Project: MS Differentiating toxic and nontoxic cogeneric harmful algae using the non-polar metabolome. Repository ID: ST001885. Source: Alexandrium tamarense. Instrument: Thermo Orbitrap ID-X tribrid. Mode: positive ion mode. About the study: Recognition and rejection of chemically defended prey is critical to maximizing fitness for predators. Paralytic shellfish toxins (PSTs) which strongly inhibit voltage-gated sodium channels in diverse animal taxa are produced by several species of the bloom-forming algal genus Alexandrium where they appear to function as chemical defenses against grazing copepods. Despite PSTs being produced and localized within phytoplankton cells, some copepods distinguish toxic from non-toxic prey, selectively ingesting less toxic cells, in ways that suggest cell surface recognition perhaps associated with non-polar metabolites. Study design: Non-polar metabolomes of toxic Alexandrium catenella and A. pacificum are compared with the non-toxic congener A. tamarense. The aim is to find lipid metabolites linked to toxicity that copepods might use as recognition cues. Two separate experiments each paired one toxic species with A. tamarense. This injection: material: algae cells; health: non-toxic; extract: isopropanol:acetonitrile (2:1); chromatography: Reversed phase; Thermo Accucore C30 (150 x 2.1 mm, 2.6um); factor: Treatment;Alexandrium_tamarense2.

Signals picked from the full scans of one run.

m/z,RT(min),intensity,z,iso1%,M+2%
1042.786,7.40,5.2e6,1,87,35
1050.849,7.40,1.6e6,1,74,-
971.710,7.40,1.5e6,1,58,-
898.785,7.40,7.0e5,-,-,-
978.755,7.41,3.2e6,1,64,27
868.739,7.41,3.1e6,1,72,-
845.663,7.41,3.1e6,1,52,-
1036.833,7.41,2.9e6,1,83,31
888.766,7.41,2.6e6,-,-,-
1406.125,7.41,1.3e6,1,59,21
1063.852,7.41,7.8e5,-,-,-
847.722,7.41,6.4e5,-,-,-
918.755,7.42,5.7e6,1,72,26
1431.138,7.42,1.2e6,1,108,-
1687.380,7.42,8.8e5,1,114,-
931.750,7.42,8.5e5,-,-,-
1718.352,7.42,7.1e5,1,94,-
1505.015,7.42,6.7e5,1,130,-
946.786,7.43,2.4e6,1,65,-
810.734,7.43,1.4e6,1,77,-
897.838,7.43,9.8e5,1,63,-
846.755,7.43,8.2e5,1,72,-
949.769,7.43,7.8e5,-,-,-
1508.161,7.43,7.6e5,-,-,-
595.472,7.43,6.0e5,-,-,-
1763.412,7.44,4.9e6,1,124,89
776.677,7.44,3.9e6,1,62,12
1713.397,7.44,3.5e6,1,92,64
912.766,7.44,3.2e6,-,-,-
896.770,7.44,1.7e6,1,68,-
1405.122,7.44,1.3e6,-,-,-
996.801,7.44,1.1e6,1,62,-
868.720,7.44,1.0e6,-,-,-
1768.368,7.44,9.3e5,1,109,71
932.771,7.44,9.1e5,1,74,-
1712.385,7.44,9.0e5,-,-,-
916.797,7.44,8.9e5,-,-,-
782.724,7.44,8.7e5,-,-,-
1820.391,7.44,7.9e5,-,-,-
545.457,7.44,7.4e5,-,-,-
